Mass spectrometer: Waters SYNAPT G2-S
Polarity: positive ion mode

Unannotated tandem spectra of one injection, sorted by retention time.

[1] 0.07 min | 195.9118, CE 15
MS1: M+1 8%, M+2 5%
    109.078 : 674
    118.916 : 568
    138.955 : 999
    139.965 : 500
    140.951 : 599
    161.806 : 624

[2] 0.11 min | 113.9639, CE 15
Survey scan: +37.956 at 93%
    100.632 : 649
    103.221 : 375
    108.275 : 999

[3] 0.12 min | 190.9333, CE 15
    107.050 : 370
    112.015 : 370
    113.084 : 999
    115.966 : 296
    135.045 : 962
    142.834 : 462
    150.914 : 278
    152.037 : 333
    152.902 : 833
    160.957 : 462
    165.064 : 444
    181.984 : 500

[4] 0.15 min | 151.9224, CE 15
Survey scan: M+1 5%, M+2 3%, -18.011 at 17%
    144.729 : 999

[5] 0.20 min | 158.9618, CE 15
    118.067 : 360
    127.979 : 999
    129.067 : 591
    132.089 : 360
    157.092 : 489

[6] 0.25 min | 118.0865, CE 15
    104.342 : 676
    105.101 : 441
    118.088 : 999

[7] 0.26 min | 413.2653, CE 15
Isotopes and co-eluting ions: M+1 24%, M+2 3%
    124.156 : 394
    124.948 : 239
    130.152 : 408
    203.846 : 310
    205.238 : 211
    208.886 : 380
    243.052 : 281
    248.826 : 211
    248.834 : 239
    268.797 : 366
    269.340 : 225
    280.694 : 310
    284.796 : 253
    286.794 : 619
    290.948 : 366
    301.137 : 999
    302.143 : 577
    302.846 : 436
    304.849 : 225
    319.171 : 211
    326.964 : 295
    334.308 : 211
    339.831 : 408
    341.826 : 324
    343.777 : 211
    364.243 : 295
    397.185 : 324
    407.313 : 225

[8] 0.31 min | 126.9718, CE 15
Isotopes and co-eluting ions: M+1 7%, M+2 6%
    113.372 : 636
    121.971 : 999

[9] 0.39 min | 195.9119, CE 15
    112.945 : 535
    117.933 : 999
    118.919 : 883

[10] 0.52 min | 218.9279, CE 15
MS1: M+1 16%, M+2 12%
    115.001 : 274
    117.934 : 190
    117.944 : 369
    118.921 : 999
    129.908 : 178
    132.902 : 366
    136.933 : 464
    151.922 : 535
    161.131 : 226
    171.041 : 190
    173.094 : 178
    215.068 : 333

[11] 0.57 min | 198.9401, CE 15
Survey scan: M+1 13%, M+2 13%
    108.963 : 999
    110.956 : 62
    110.960 : 204
    112.924 : 538
    116.954 : 131
    121.016 : 103
    124.937 : 137
    124.949 : 103
    126.969 : 96
    134.981 : 220
    135.932 : 255
    135.987 : 165
    139.939 : 152
    140.917 : 462
    142.948 : 172
    144.965 : 255
    152.012 : 145
    152.957 : 138
    154.937 : 241
    158.923 : 103
    159.930 : 103
    182.930 : 96
    182.961 : 138
    187.950 : 234

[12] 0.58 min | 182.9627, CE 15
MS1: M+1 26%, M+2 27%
    100.932 : 324
    109.078 : 225
    109.908 : 225
    115.080 : 366
    124.940 : 492
    126.973 : 478
    127.974 : 211
    130.936 : 338
    131.951 : 774
    140.916 : 535
    144.986 : 478
    144.995 : 310
    158.901 : 999
    158.926 : 225

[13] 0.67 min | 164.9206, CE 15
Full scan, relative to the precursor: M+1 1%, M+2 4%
    164.935 : 999

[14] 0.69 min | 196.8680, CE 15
    118.921 : 845
    121.982 : 999
    126.025 : 615
    139.059 : 730

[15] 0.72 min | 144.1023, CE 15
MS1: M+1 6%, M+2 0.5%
    102.055 : 21
    144.102 : 999

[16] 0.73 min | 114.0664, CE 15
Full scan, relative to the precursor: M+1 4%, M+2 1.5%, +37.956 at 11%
    114.069 : 999
    114.361 : 254

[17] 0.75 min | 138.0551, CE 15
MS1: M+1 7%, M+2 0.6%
    110.078 : 235
    138.053 : 999
    138.058 : 325

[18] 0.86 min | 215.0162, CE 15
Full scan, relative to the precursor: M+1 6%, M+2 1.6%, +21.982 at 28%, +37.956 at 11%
    106.001 : 441
    115.996 : 285
    119.083 : 297
    119.871 : 298
    120.058 : 532
    121.067 : 571
    124.837 : 337
    127.854 : 610
    128.121 : 467
    128.846 : 310
    138.919 : 389
    139.001 : 999
    152.021 : 324
    155.903 : 324
    158.085 : 389
    161.086 : 649
    169.857 : 324
    171.806 : 363
    172.084 : 467
    176.080 : 480
    177.120 : 298
    178.815 : 298
    180.908 : 415
    183.812 : 311
    183.920 : 337
    189.158 : 506
    193.078 : 311
    198.024 : 337

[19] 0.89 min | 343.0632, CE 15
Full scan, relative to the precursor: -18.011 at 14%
    108.044 : 259
    109.970 : 224
    113.035 : 400
    136.932 : 231
    139.004 : 252
    143.975 : 318
    147.971 : 271
    150.058 : 233
    165.088 : 327
    166.048 : 243
    168.068 : 364
    170.914 : 243
    170.961 : 224
    179.065 : 261
    180.070 : 243
    197.053 : 280
    197.869 : 243
    198.081 : 383
    201.009 : 224
    206.979 : 280
    213.098 : 252
    214.082 : 326
    233.058 : 290
    238.020 : 252
    245.066 : 532
    286.795 : 999
    295.327 : 364
    328.024 : 401

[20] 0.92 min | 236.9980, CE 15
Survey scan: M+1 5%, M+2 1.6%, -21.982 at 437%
    103.011 : 353
    104.017 : 226
    104.026 : 322
    104.992 : 290
    110.036 : 548
    113.999 : 482
    121.992 : 242
    122.034 : 387
    127.977 : 316
    132.989 : 981
    133.014 : 274
    134.058 : 290
    134.093 : 564
    137.058 : 387
    140.016 : 271
    141.926 : 306
    143.971 : 242
    147.013 : 306
    154.903 : 483
    160.076 : 999
    166.023 : 319
    178.072 : 268
    179.079 : 467
    180.967 : 387
    180.983 : 226
    182.049 : 290
    194.113 : 242
    225.772 : 451

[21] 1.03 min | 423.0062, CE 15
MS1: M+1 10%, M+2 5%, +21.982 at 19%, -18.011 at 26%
    100.992 : 142
    108.044 : 141
    108.961 : 161
    111.052 : 220
    122.975 : 240
    124.991 : 999
    133.977 : 161
    140.983 : 289
    142.032 : 215
    142.944 : 156
    143.049 : 191
    146.081 : 196
    150.970 : 561
    168.982 : 367
    180.973 : 166
    182.078 : 127
    185.015 : 210
    187.066 : 142
    191.005 : 313
    194.971 : 137
    209.058 : 450
    211.023 : 171
    214.062 : 196
    222.939 : 161
    225.031 : 220
    243.045 : 220
    248.947 : 161
    331.990 : 142

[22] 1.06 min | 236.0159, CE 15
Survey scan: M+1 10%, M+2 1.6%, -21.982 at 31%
    106.041 : 142
    106.981 : 364
    110.035 : 250
    110.069 : 230
    118.921 : 277
    121.080 : 155
    124.051 : 232
    125.070 : 175
    127.061 : 216
    135.029 : 324
    136.047 : 189
    139.954 : 174
    140.057 : 338
    146.064 : 317
    152.057 : 277
    153.072 : 283
    163.064 : 189
    164.051 : 155
    165.064 : 999
    166.068 : 169
    168.087 : 263
    178.072 : 216
    192.082 : 175
    194.065 : 422
    195.071 : 216
    197.980 : 155
    202.068 : 223
    220.081 : 203

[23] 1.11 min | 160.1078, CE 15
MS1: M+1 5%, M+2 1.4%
    100.076 : 999
    100.851 : 164
    101.059 : 693
    104.060 : 141
    105.058 : 119
    111.023 : 260
    114.036 : 283
    120.056 : 127
    128.006 : 104
    130.063 : 112
    133.156 : 156
    138.119 : 156
    141.010 : 104
    160.106 : 722

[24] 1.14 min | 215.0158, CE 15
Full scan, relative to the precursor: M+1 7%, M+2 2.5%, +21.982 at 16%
    139.003 : 999
    140.004 : 83
    141.007 : 45
    150.970 : 39
    162.058 : 24

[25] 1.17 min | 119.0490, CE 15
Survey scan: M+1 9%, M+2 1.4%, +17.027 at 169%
    118.659 : 999

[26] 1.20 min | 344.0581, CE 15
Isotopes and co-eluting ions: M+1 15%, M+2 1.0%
    110.951 : 500
    112.925 : 371
    115.967 : 542
    121.944 : 671
    127.903 : 442
    134.976 : 342
    136.075 : 414
    143.973 : 371
    155.003 : 357
    172.900 : 999
    174.015 : 357
    174.212 : 527
    179.993 : 414
    181.040 : 328
    181.061 : 514
    201.119 : 528
    214.967 : 371
    215.017 : 728
    222.943 : 514
    225.096 : 400
    239.000 : 385
    243.911 : 328
    254.963 : 442
    259.048 : 371
    260.094 : 414
    314.867 : 385
    330.086 : 428
    344.058 : 414

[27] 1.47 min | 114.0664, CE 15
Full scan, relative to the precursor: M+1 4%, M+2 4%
    103.883 : 333
    105.639 : 999
    114.066 : 203

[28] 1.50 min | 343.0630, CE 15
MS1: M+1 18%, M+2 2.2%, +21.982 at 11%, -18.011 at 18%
    110.032 : 509
    110.071 : 606
    119.097 : 490
    125.022 : 509
    127.086 : 548
    136.933 : 646
    146.096 : 568
    149.115 : 487
    151.998 : 627
    152.035 : 568
    152.053 : 450
    152.994 : 450
    168.031 : 470
    187.027 : 490
    191.962 : 666
    192.099 : 450
    194.011 : 470
    197.859 : 999
    198.053 : 548
    201.091 : 450
    205.864 : 901
    207.993 : 646
    212.148 : 548
    232.056 : 450
    244.867 : 450
    246.018 : 470
    277.940 : 529
    281.107 : 450

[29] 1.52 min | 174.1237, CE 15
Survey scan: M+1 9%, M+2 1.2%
    104.047 : 195
    107.035 : 186
    110.974 : 168
    118.029 : 265
    119.085 : 204
    119.910 : 186
    121.001 : 230
    125.071 : 150
    130.064 : 743
    130.170 : 133
    131.086 : 186
    133.073 : 230
    142.169 : 204
    157.077 : 177
    162.811 : 186
    169.005 : 186
    174.124 : 999

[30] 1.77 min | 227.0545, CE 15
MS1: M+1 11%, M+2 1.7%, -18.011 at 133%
    104.049 : 47
    105.031 : 96
    115.021 : 45
    115.057 : 58
    116.069 : 107
    117.074 : 62
    118.064 : 47
    122.061 : 96
    123.059 : 46
    127.061 : 57
    130.066 : 75
    132.044 : 87
    133.043 : 39
    134.976 : 45
    142.041 : 39
    142.085 : 43
    142.090 : 56
    143.045 : 46
    150.054 : 999
    151.001 : 58
    155.036 : 45
    159.064 : 58
    166.065 : 170
    170.054 : 43
    181.132 : 67
    209.054 : 76
    211.072 : 143
    212.066 : 43
